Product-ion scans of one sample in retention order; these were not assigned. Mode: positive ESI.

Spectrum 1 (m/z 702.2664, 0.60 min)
362.0972;100, 163.0587;40, 353.0908;19, 365.1042;19, 145.0487;16,
325.1134;13, 272.0657;8, 281.0683;7, 363.1003;7, 263.0605;6,
344.0878;4, 343.1202;4, 127.0382;3, 97.0292;3, 321.0516;2,
164.0652;2, 326.1133;2, 200.0419;2

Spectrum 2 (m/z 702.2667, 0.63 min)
362.0965;100, 163.0598;30, 353.0914;20, 365.1044;18, 272.0643;13,
145.0497;12, 325.1112;10, 363.0952;8, 281.0750;6, 263.0579;5,
343.1234;4, 181.0698;3, 164.0621;3, 127.0379;3, 344.0884;3,
279.0345;2, 321.0496;2, 354.0935;2, 261.0284;2

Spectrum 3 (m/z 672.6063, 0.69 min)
362.0968;100, 191.0398;33, 321.0489;31, 272.0682;30, 200.0424;23,
353.0885;22, 363.0904;14, 622.0259;12, 344.0812;11, 281.0701;11,
282.0709;9, 371.0793;8, 273.0564;8, 161.0246;7, 354.0932;6,
381.0776;6, 293.0743;6, 369.0229;6, 143.0152;6, 325.0410;6,
127.0390;6, 494.1456;5

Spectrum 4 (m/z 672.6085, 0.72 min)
362.0982;100, 353.0929;69, 272.0667;42, 191.0367;39, 263.0585;30,
182.0316;25, 281.0698;24, 365.1001;17, 622.0177;17, 363.1092;15,
279.0397;15, 321.0585;14, 332.0835;12, 483.1008;12, 344.0849;11,
354.1001;10, 97.0278;10, 261.0423;10, 383.9831;10, 381.0716;9,
329.0391;9, 355.1022;8

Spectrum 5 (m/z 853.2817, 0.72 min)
511.1608;100, 512.1703;28, 365.1009;19, 204.0872;14, 138.0564;10,
511.2318;6, 435.1237;6, 279.0391;6, 436.9855;5, 513.1674;5,
205.0919;5, 427.0209;5, 362.1064;4, 481.0626;4, 366.1378;4,
186.0737;4, 520.0946;4, 169.9870;4, 216.9825;4, 277.0469;4,
367.1152;3, 396.4876;3

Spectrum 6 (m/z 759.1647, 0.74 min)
483.0997;100, 321.0510;90, 603.1437;49, 279.0404;43, 435.0615;40,
417.0477;38, 484.1042;22, 437.0548;19, 261.0277;15, 604.1377;13,
513.1049;11, 280.0406;10, 274.0399;10, 365.0975;10, 419.0540;9,
313.0572;8, 203.0217;7, 297.0410;7, 410.6580;7, 393.0718;6,
479.0338;6, 272.0611;6

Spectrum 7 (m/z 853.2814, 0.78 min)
511.1633;100, 512.1603;22, 365.1062;19, 204.0874;13, 168.0608;10,
366.1405;9, 367.1150;7, 389.0662;6, 333.0759;6, 261.0268;6,
205.0879;5, 138.0607;5, 450.0649;5, 370.0412;5, 632.9948;5,
109.0343;5, 451.0541;5, 622.0439;5, 499.0727;5, 460.4979;5,
532.5711;5, 507.0910;4

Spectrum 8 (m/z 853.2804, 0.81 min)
511.1640;100, 512.1692;13, 204.0858;13, 366.1371;11, 365.1034;9,
233.0741;8, 515.0793;8, 403.0313;7, 168.0815;6, 392.1063;6,
138.0558;6, 408.0230;6, 513.1732;6, 402.0775;6, 464.0328;5,
514.6001;5, 509.0899;5, 464.0698;5, 351.0698;5, 639.5178;5,
667.5336;5, 344.0850;5

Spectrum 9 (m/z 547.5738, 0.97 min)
279.0389;100, 261.0284;74, 237.0294;38, 219.0222;38, 365.1050;31,
188.0699;28, 297.0454;17, 321.0508;16, 333.0253;15, 149.0152;15,
201.0099;14, 262.0376;14, 98.9719;13, 170.9985;13, 278.9995;13,
281.0415;12, 282.0076;12, 175.0262;12, 271.9640;12, 373.9913;12,
161.0117;12, 227.0238;12

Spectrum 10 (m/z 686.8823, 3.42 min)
230.1145;100, 365.2037;72, 282.1810;69, 211.1424;57, 183.1489;57,
119.0811;53, 572.3304;53, 413.7321;48, 622.0283;43, 252.1115;32,
195.0750;32, 334.1873;26, 448.2304;26, 456.2682;24, 414.2319;23,
283.1827;23, 110.0698;22, 205.1215;22, 420.2322;21, 365.7057;19,
212.1011;18, 573.3336;17

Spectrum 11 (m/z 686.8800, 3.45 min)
230.1134;100, 119.0800;52, 183.1485;47, 282.1803;40, 252.1106;33,
211.1437;32, 572.3275;31, 448.2292;30, 365.2081;29, 413.7326;26,
178.0480;23, 456.2776;22, 414.2341;20, 195.0781;20, 470.2685;19,
519.2667;19, 478.3016;19, 622.0353;17, 365.6979;17, 615.3576;15,
572.8309;14, 202.1174;14

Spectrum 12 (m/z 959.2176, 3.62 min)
286.1758;100, 183.1471;35, 211.1431;31, 287.1824;21, 189.1219;10,
258.1087;7, 859.1464;7, 729.3455;7, 826.7258;6, 184.1525;5,
386.2498;5, 887.9264;5, 547.2885;5, 102.0579;5, 520.3748;5,
827.0822;4, 858.6443;4, 807.6947;4, 593.2776;4, 858.3981;4,
503.2021;4, 863.3781;4

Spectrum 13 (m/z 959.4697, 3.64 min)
286.1751;100, 211.1433;23, 183.1488;19, 287.1821;16, 622.0230;8,
189.1229;7, 859.3859;6, 787.8732;6, 143.1139;6, 858.3948;6,
858.8962;5, 385.2403;4, 823.1268;4, 197.1323;4, 429.2327;4,
631.5989;4, 788.3694;4, 696.6660;3, 595.0193;3, 680.3253;3,
614.3398;3, 478.4354;3

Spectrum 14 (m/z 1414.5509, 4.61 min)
183.1484;100, 310.2122;85, 1414.5421;73, 211.1428;51, 185.1651;50,
552.3176;47, 453.2478;45, 213.1595;45, 354.1768;42, 423.3005;34,
1361.5278;34, 226.1190;27, 862.4765;21, 1361.2679;20, 666.3644;19,
311.2134;18, 212.1422;16, 355.1797;16, 1143.6530;16, 663.3839;15,
395.3033;14, 1361.7831;14

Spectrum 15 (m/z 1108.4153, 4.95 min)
345.1768;100, 226.1191;72, 436.2528;42, 323.1697;22, 780.4296;22,
183.1469;20, 598.3066;16, 339.1987;15, 437.2550;14, 346.1787;13,
487.2692;13, 556.3145;13, 408.2608;12, 171.1464;12, 470.2462;11,
227.1194;10, 212.1437;10, 243.1455;10, 697.3762;10, 327.1707;9,
419.2341;9, 115.0878;8

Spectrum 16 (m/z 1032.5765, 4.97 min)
226.1181;100, 199.1432;41, 211.1421;28, 169.1321;23, 458.2579;23,
198.1220;22, 436.2523;22, 339.2048;19, 309.1522;17, 183.1501;17,
327.1656;17, 409.2924;16, 217.1320;16, 323.1711;15, 438.2622;14,
197.1241;13, 507.2385;13, 947.5236;13, 552.3110;13, 437.2504;12,
115.0831;12, 862.4799;12

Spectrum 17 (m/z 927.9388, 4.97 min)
226.1186;100, 323.1726;38, 183.1492;30, 354.1758;29, 211.1435;29,
110.0705;26, 396.2270;22, 511.2846;22, 101.0683;22, 197.1246;22,
436.2546;20, 552.3054;20, 309.1635;19, 171.1473;18, 198.1232;18,
535.3093;18, 598.3072;17, 555.3115;16, 227.1227;16, 159.0889;15,
453.2476;15, 718.4337;14

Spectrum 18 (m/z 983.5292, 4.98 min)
226.1181;100, 183.1499;42, 323.1705;37, 211.1423;32, 624.3741;23,
197.1284;20, 199.1394;19, 436.2567;18, 354.1786;17, 115.0866;17,
325.1848;17, 598.3033;17, 309.1544;17, 257.1247;16, 507.2236;15,
697.3770;15, 198.1235;15, 625.3734;15, 511.2932;14, 388.1579;13,
129.1007;12, 226.1515;12

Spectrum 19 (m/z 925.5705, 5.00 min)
226.1171;100, 183.1466;41, 211.1445;37, 327.1652;30, 198.1244;27,
354.1764;22, 323.1678;21, 226.1547;20, 169.1330;18, 245.1297;18,
199.1408;18, 388.1648;18, 252.1104;17, 512.2809;17, 598.3067;16,
260.1064;15, 197.1268;15, 453.2476;15, 217.1322;13, 339.2024;13,
624.3763;13, 227.1231;13

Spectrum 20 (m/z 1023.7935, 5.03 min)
226.1173;100, 211.1433;53, 183.1470;37, 436.2507;31, 354.1728;23,
624.3692;23, 323.1748;22, 169.1350;17, 197.1315;17, 226.1528;16,
666.3506;15, 342.1824;14, 198.1231;14, 697.3615;14, 453.2487;14,
327.1658;13, 204.0847;13, 324.2251;13, 396.2238;13, 507.2256;13,
356.1931;13, 171.1514;12

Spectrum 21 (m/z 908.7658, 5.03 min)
226.1184;100, 183.1479;48, 198.1252;25, 211.1390;24, 354.1746;24,
323.1677;23, 181.0959;22, 217.1317;20, 340.1815;19, 226.1544;17,
199.1417;17, 169.1306;16, 129.1010;16, 507.2274;15, 448.2267;14,
409.2751;13, 310.2095;13, 227.1062;13, 697.3707;12, 115.0843;12,
245.1260;11, 327.1695;11

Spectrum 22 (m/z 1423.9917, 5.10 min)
226.1171;100, 436.2533;70, 183.1478;51, 624.3704;41, 211.1473;34,
323.1744;28, 327.1638;27, 437.2571;24, 511.2849;23, 1190.4132;21,
598.2997;19, 408.2585;19, 226.1518;18, 697.3662;18, 339.1956;17,
640.3785;16, 227.1182;15, 198.1214;15, 129.1008;14, 572.3207;14,
599.3035;14, 1354.7875;14

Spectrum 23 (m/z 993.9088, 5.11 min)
226.1179;100, 183.1482;53, 211.1441;49, 598.3017;28, 198.1227;26,
511.2873;24, 453.2447;21, 354.1763;20, 115.0847;20, 197.1273;20,
110.0708;20, 422.2417;19, 227.1214;19, 323.1759;19, 325.2225;18,
169.0969;17, 169.1330;17, 452.2783;17, 340.1597;16, 268.1673;16,
212.1430;16, 470.2407;14

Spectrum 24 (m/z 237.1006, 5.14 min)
237.0992;100, 219.0892;16, 183.0666;9, 201.0820;8, 220.0896;5,
104.9981;5, 212.9572;4, 86.9737;4, 163.0753;4, 221.0289;4,
170.9948;3, 102.9438;3, 130.9965;3, 143.9987;3, 105.0334;3,
184.0706;3, 224.1147;3

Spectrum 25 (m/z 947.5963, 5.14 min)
226.1183;100, 211.1449;60, 183.1478;50, 198.1210;37, 339.1990;28,
323.1749;27, 470.2446;27, 624.3667;25, 453.2430;21, 354.1786;21,
101.0688;21, 110.0695;20, 511.2962;20, 243.1446;19, 327.1678;18,
282.1807;18, 217.1329;17, 436.2529;17, 227.1034;17, 324.2272;16,
537.3015;15, 197.1308;15

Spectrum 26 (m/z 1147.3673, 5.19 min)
226.1177;100, 183.1483;42, 211.1434;39, 203.1190;32, 436.2561;30,
323.1699;29, 169.1330;27, 598.3005;25, 470.2430;24, 231.1152;24,
511.2841;20, 327.1699;20, 624.3710;19, 226.1541;19, 1059.6252;19,
227.1234;19, 784.9473;18, 1143.6560;18, 298.1794;18, 197.1277;16,
324.1709;16, 325.1841;16

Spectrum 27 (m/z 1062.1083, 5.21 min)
226.1211;100, 183.1483;47, 624.3743;35, 227.1239;27, 169.1335;26,
598.2971;24, 862.4738;22, 198.1233;22, 323.1717;19, 197.1239;18,
436.2595;18, 566.3381;18, 946.5231;17, 453.2493;17, 211.1406;17,
552.3174;16, 309.1519;15, 282.1801;15, 408.2574;15, 354.1786;15,
448.2428;14, 269.1661;14

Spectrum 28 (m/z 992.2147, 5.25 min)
226.1189;100, 183.1477;38, 436.2572;37, 211.1466;37, 354.1817;30,
268.1652;27, 198.1241;27, 453.2437;27, 598.2974;23, 566.3270;23,
227.1212;23, 323.1724;23, 327.1686;22, 233.1302;21, 946.5251;18,
197.1278;15, 340.1667;15, 425.2518;15, 205.1197;15, 367.2342;14,
410.2375;14, 245.1288;13

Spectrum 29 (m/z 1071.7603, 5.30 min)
226.1175;100, 211.1427;47, 183.1483;43, 198.1254;35, 169.1353;33,
268.1653;27, 354.1749;25, 624.3657;24, 323.1698;21, 453.2433;21,
340.1684;21, 511.2944;20, 245.1289;20, 889.5311;17, 606.3661;16,
436.2463;16, 197.1267;16, 243.1478;15, 169.0979;14, 697.3737;13,
226.1545;13, 410.2418;13

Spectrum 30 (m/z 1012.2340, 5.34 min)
226.1167;100, 211.1444;65, 183.1477;47, 198.1245;38, 169.1315;32,
115.0857;31, 323.1704;28, 437.2120;27, 325.1823;25, 227.1204;23,
354.1742;22, 624.3624;22, 873.5751;21, 566.3369;19, 169.0975;19,
86.0932;18, 327.1617;18, 353.1826;18, 453.2426;18, 340.1888;17,
382.2108;17, 245.1291;17

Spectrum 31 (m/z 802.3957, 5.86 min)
337.2739;100, 220.0360;36, 338.2763;25, 268.0628;9, 556.3032;8,
250.0441;5, 339.2801;5, 430.1103;4, 557.3068;3, 221.0379;3,
586.3168;3, 122.0642;3, 802.4041;3, 466.1284;3, 286.0689;2,
604.3284;2, 539.2933;2, 152.0712;2

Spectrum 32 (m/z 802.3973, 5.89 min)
337.2738;100, 220.0378;41, 338.2767;19, 556.3041;17, 268.0609;7,
188.0915;5, 466.1302;4, 337.3312;4, 557.3024;4, 250.0492;4,
339.2719;3, 184.0738;3, 135.1169;3, 784.3857;3, 558.3170;3,
304.0801;2, 294.0753;2, 350.1494;2, 286.0717;2, 163.1422;2,
221.0433;2

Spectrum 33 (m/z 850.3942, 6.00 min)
385.2726;100, 604.3008;45, 220.0337;22, 586.2826;21, 634.3120;15,
170.0802;13, 390.1303;11, 605.3090;11, 250.0473;11, 268.1630;11,
848.3843;10, 386.2687;10, 694.2297;9, 693.4193;9, 441.7492;8,
294.0730;8, 242.2386;8, 226.1218;8, 711.1978;8, 488.1082;8,
474.2043;7, 526.2996;7

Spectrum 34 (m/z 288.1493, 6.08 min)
265.1343;100, 247.1246;48, 283.1396;17, 211.1018;15, 248.1270;12,
229.1106;9, 266.1341;8, 288.1508;8, 243.0671;8, 173.0428;6,
231.0959;5, 111.0805;5, 179.0509;5, 249.0071;5, 164.0281;5,
141.0029;5, 221.9810;5, 135.0797;5, 209.0721;5, 249.1179;5,
144.0057;5, 227.0750;5

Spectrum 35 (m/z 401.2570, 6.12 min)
265.1319;100, 247.1216;69, 229.1094;20, 283.1432;15, 211.1008;13,
266.1360;9, 249.1557;9, 248.1256;4, 230.1156;3, 247.1629;2,
265.2076;2

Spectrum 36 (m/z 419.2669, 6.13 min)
265.1321;100, 247.1215;61, 229.1118;17, 211.1002;13, 283.1436;12,
266.1329;11, 248.1252;5, 419.2673;4, 267.1353;3

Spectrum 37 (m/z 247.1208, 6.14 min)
247.1210;100, 229.1098;75, 211.0964;58, 165.0123;21, 174.0525;19,
203.0348;16, 223.0721;14, 199.1156;13, 186.9849;12

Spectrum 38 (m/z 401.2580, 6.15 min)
265.1302;100, 247.1223;53, 229.1096;17, 283.1452;12, 266.1352;11,
211.1009;8, 249.1594;4, 265.1005;4, 163.0707;4, 309.1704;3,
204.9683;3, 162.0278;3, 247.3038;3, 355.2082;3, 118.9999;3,
297.1770;3, 267.1012;3, 247.0892;3, 265.8838;2, 250.1537;2,
379.0793;2, 175.0413;2

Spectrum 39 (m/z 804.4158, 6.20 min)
339.2900;100, 340.2933;42, 220.0360;23, 268.0573;8, 558.3088;6,
559.3195;6, 188.0920;5, 350.1572;5, 606.3536;5, 294.0785;4,
466.1351;4, 265.2507;4, 540.3021;4, 139.0794;4, 250.0566;3,
786.4098;3, 221.0394;3, 513.0765;3, 585.2397;3, 804.4051;3,
559.2130;3, 184.0656;3

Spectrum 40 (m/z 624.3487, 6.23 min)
622.0286;100, 540.0049;12, 477.9893;5, 558.0189;5, 337.2752;5,
455.9866;4, 393.9716;3, 475.9923;3, 541.0095;2

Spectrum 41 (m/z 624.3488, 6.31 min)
622.0276;100, 540.0067;13, 477.9883;5, 558.0171;4, 337.2719;4,
393.9703;3, 475.9947;3, 415.9737;2

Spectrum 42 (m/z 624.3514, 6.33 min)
622.0276;100, 540.0060;13, 477.9903;4, 558.0177;4, 337.2732;4,
475.9925;3, 393.9699;3, 455.9852;2, 331.9541;2, 413.9754;2

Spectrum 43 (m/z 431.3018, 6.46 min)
275.1527;100, 349.1883;95, 223.0493;94, 331.1800;67, 149.0131;57,
293.1611;53, 167.0243;53, 294.1937;41, 203.1112;37, 257.1403;31,
131.0006;27, 112.0280;19, 239.1296;18, 332.1818;15, 257.2071;14,
350.1985;13, 183.1740;10, 240.1369;9, 121.0341;8, 95.0855;8,
276.1624;8, 224.0495;7

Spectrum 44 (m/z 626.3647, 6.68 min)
623.0334;100, 339.2889;46, 624.0332;27, 234.0529;12, 572.3329;9,
541.0056;8, 136.0754;8, 559.0283;7, 154.0839;6, 478.9915;5,
540.0023;5, 554.3179;5, 308.0929;5, 323.2103;5, 413.9798;4,
622.0312;4, 573.3456;4, 270.9389;4, 478.0172;4, 541.9971;4,
340.2914;4, 624.1018;3

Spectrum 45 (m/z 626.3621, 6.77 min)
623.0359;100, 624.0341;27, 339.2872;13, 541.0118;13, 572.3286;7,
622.0301;6, 478.9887;4, 154.0867;4, 323.2241;4, 290.9435;4,
455.9846;3, 457.9967;3, 542.0134;3, 560.0432;3, 359.1220;3,
623.3618;3, 331.9637;3, 355.2131;3, 573.3490;3, 405.1628;3,
198.9807;3, 421.9879;3

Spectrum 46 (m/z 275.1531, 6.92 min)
275.1525;100, 239.1302;28, 257.1417;26, 258.1404;4, 240.1419;3,
134.1154;2, 241.1243;2, 133.0347;2, 259.1548;2, 86.9750;2,
106.0876;1, 147.0572;1, 201.0359;1, 169.1447;1, 166.0022;1,
189.0852;1, 213.9767;1, 223.1774;1, 227.1797;1, 213.1570;1,
189.0580;1, 165.0048;1

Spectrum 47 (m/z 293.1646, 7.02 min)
275.1524;100, 293.1632;55, 257.1413;32, 239.1340;16, 276.1560;11,
249.0576;4, 252.0918;3, 223.0729;3, 163.0305;3, 235.1213;3,
200.7980;3, 145.0990;3, 178.9632;3, 258.1489;3, 215.0223;2,
185.0184;2, 158.0703;2, 233.1089;2, 158.9250;2, 221.0705;2,
171.1150;2, 282.2885;2

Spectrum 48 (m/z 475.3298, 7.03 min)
275.1552;100, 293.1635;55, 257.1422;27, 276.1587;23, 239.1310;13,
311.1722;9, 294.1669;7, 295.1790;3, 298.1682;3, 150.0686;3,
475.3253;3, 258.1463;2, 201.0043;2, 277.1557;2, 277.1048;2,
381.1763;2, 275.2740;2, 335.2014;2

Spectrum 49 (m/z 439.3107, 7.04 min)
275.1529;100, 293.1632;72, 257.1405;34, 276.1571;17, 239.1285;14,
294.1688;10, 143.0833;4, 359.2101;4, 285.2366;4, 295.1612;4,
98.9766;4, 311.1721;4, 314.1376;4, 325.7922;3, 277.1540;3,
181.9932;3, 159.1124;3, 226.9956;3, 306.9974;3, 259.0246;3,
372.1348;3, 235.0838;3

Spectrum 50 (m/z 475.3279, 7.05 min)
275.1525;100, 293.1620;53, 257.1427;26, 239.1298;24, 276.1552;14,
311.1720;10, 294.1682;7, 258.1439;6, 257.1122;3, 318.9909;3,
437.1955;2, 290.1528;2, 258.2443;2, 193.0958;2, 335.1958;2,
337.2977;2, 291.1221;2, 331.1730;2, 387.1306;2, 215.0297;2

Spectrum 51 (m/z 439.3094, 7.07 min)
275.1512;100, 293.1632;42, 257.1402;22, 276.1559;11, 239.1285;9,
240.1323;6, 311.1781;6, 294.1640;6, 138.0596;5, 229.0811;5,
87.0441;5, 264.0043;4, 354.2008;4, 409.8057;4, 253.0514;4,
349.1616;4, 133.9700;4, 136.9959;4, 303.1754;4, 280.2365;4,
400.7784;4, 233.1138;4

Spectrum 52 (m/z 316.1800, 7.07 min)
275.1536;100, 293.1626;81, 257.1451;45, 149.0601;34, 276.1562;24,
105.0309;16, 119.0836;16, 294.1637;11, 311.1693;10, 275.1987;10,
239.1336;8, 309.1378;8, 173.1294;8, 223.1524;8, 95.0848;7,
279.1417;7, 98.9870;6, 277.2046;6, 277.1801;6, 227.0345;5,
150.0778;5, 154.9983;5

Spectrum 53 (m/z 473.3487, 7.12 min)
223.0483;100, 303.1842;58, 112.0277;48, 217.1263;42, 359.2109;36,
167.0208;27, 377.2232;24, 285.1747;23, 149.0134;21, 322.2267;21,
131.0000;19, 304.1883;10, 224.0512;9, 267.1587;8, 321.1978;7,
185.0322;5, 378.2202;5, 360.2175;5, 241.0626;5, 218.1326;4,
95.0815;4, 168.0257;3

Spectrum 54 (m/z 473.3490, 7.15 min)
223.0488;100, 303.1829;71, 217.1256;48, 285.1739;39, 112.0273;36,
267.1616;30, 377.2262;29, 321.1982;21, 149.0122;20, 322.2227;20,
359.2151;19, 167.0222;13, 131.0004;11, 304.1875;10, 185.0302;9,
322.7257;9, 268.1718;9, 285.2517;7, 211.2072;7, 224.0462;7,
121.0356;7, 360.2113;6

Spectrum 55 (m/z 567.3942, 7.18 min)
303.1845;100, 301.1694;64, 285.1730;28, 567.3954;23, 304.1907;22,
283.1574;21, 321.1953;21, 267.1666;14, 302.1696;8, 286.1747;6,
359.2136;6, 341.2042;6, 284.1628;6, 339.2153;4, 305.1893;3,
265.1469;3, 322.1968;3, 301.1263;3, 323.1982;3, 303.3221;3,
307.1719;2

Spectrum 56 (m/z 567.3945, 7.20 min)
303.1836;100, 301.1672;38, 285.1747;29, 283.1553;26, 321.1964;21,
567.3943;15, 304.1874;13, 359.2098;7, 286.1825;6, 267.1741;5,
302.1671;4, 189.0477;4, 269.1898;4, 350.7032;3, 360.2125;3,
217.1316;3, 262.1186;3, 179.0821;3, 265.1472;3, 357.1966;3,
303.3558;3, 307.1738;3

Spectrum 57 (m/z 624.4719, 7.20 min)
325.2353;100, 322.2264;56, 622.0295;45, 217.1270;23, 322.7286;23,
359.2107;10, 223.0493;7, 377.2208;7, 326.2391;7, 323.2284;6,
303.1846;6, 540.0082;6, 226.1320;4, 331.2318;4, 112.0275;3,
285.2428;3, 477.9905;2, 285.1736;2

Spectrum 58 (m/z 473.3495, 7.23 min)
303.1837;100, 223.0482;79, 359.2109;60, 322.2249;50, 167.0216;46,
217.1266;45, 377.2212;41, 285.1758;24, 149.0108;20, 360.2133;18,
304.1880;18, 321.1971;17, 267.1646;17, 131.0013;16, 112.0285;15,
322.7282;14, 285.2424;10, 286.1772;9, 226.1375;6, 121.0311;6,
361.2150;5, 95.0833;4

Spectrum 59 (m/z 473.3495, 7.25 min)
303.1841;100, 223.0493;63, 217.1268;49, 359.2117;44, 377.2222;34,
322.2273;33, 285.1733;25, 167.0214;25, 112.0277;23, 149.0128;20,
321.1953;19, 322.7276;18, 267.1621;17, 131.0030;12, 304.1848;12,
226.1318;10, 285.2477;10, 360.2139;8, 109.1008;7, 123.1178;7,
323.2324;6, 224.0503;6

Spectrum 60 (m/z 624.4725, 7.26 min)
622.0302;100, 325.2350;76, 322.2269;26, 540.0068;12, 217.1267;12,
322.7283;11, 326.2393;5, 477.9905;5, 303.1846;5, 377.2211;5,
359.2092;4, 223.0499;4, 558.0185;4, 475.9927;3, 455.9894;3,
323.2311;3, 321.2398;3, 393.9723;2

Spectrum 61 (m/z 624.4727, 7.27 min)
622.0300;100, 325.2347;63, 322.2253;19, 540.0067;13, 322.7281;7,
217.1272;7, 326.2390;5, 558.0182;5, 477.9912;5, 393.9708;4,
321.2411;4, 413.9789;4, 475.9931;4, 377.2204;4, 359.2102;3,
223.0488;3, 303.1866;3, 331.9549;2, 415.9750;2, 541.0103;2

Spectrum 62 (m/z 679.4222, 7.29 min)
303.1850;100, 359.2120;29, 285.1739;25, 569.4102;17, 375.2516;17,
341.1992;15, 267.1617;14, 304.1901;13, 321.1964;11, 377.2199;10,
360.2128;8, 376.2538;7, 377.1726;7, 551.4006;6, 570.4101;6,
588.4304;4, 305.1773;3, 325.2362;3, 378.2284;3, 350.2051;3,
587.4288;3, 643.4536;3

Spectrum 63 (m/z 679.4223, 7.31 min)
303.1843;100, 359.2112;39, 285.1761;22, 321.1945;21, 375.2509;17,
569.4058;16, 341.1997;12, 377.2219;11, 304.1888;11, 267.1646;11,
377.1754;9, 551.4026;7, 376.2610;7, 360.2162;7, 587.4235;6,
184.0718;6, 286.1790;6, 570.4137;6, 413.1959;5, 395.1806;5,
351.2532;4, 342.2074;4

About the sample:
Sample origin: Homo sapiens
Instrument: maXis
Study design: Untargeted LC-MS/MS metabolomics of human breast milk samples from healthy donors, extracted with methanol-water and run in plates alongside solvent blanks. The deposit is a sample collection without an intervention or group comparison.
This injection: extract: methanol-water (4:1); material: breast milk; method: positive ESI, C18 RP-UPLC, maXis Impact, 10 uL injection; clinical group: healthy
MassIVE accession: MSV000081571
